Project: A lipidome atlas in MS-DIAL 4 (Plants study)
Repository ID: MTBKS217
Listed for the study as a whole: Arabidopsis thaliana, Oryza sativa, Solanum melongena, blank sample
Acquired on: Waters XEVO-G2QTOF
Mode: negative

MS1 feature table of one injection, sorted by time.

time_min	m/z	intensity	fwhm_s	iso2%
11.87	146.9670	3.2e2	1	-
11.87	691.4293	2.4e2	2	-
11.87	134.0339	3.2e2	2	-
11.87	219.8467	2.7e2	12	-
11.88	127.0494	3.7e2	3	-
11.88	696.4564	3.3e2	1	-
11.89	693.4476	4.5e2	2	-
11.89	224.9033	2.4e2	2	-
11.89	159.9770	3.9e2	1	-
11.89	146.9691	3.8e2	2	-
11.89	201.9611	3.5e2	1	-
11.90	195.8112	3.9e2	3	-
11.90	142.8856	2.9e2	3	-
11.91	146.9648	4.9e2	8	-
11.91	691.4366	2.4e2	1	-
11.91	696.4622	3.4e2	1	-
11.91	127.0540	3.3e2	2	-
11.92	671.4673	8.1e2	20	-
11.93	243.9536	2.5e2	3	-
11.94	697.4724	4.6e2	5	-
11.94	245.9486	2.8e2	3	-
11.94	110.0434	2.6e2	3	-
11.94	156.9816	2.5e2	1	-
11.95	148.0520	3.1e2	9	-
11.95	123.0554	4.4e2	2	-
11.95	197.8058	3.9e2	5	-
11.95	130.0387	2.6e2	4	-
11.97	110.0375	3.5e2	2	-
11.97	137.0137	3.4e2	1	-
11.97	159.9760	3.3e2	2	-
11.97	101.9328	2.7e2	4	-
11.98	134.0367	4.0e2	3	-
11.98	134.8930	3.0e2	2	-
11.98	697.4876	3.7e2	2	-
11.98	485.2801	2.7e2	2	-
11.98	669.4465	4.8e2	12	-
11.99	672.4719	4.2e2	3	-
11.99	123.0567	3.4e2	11	-
11.99	696.4696	2.8e2	3	-
11.99	150.0686	2.5e2	2	-
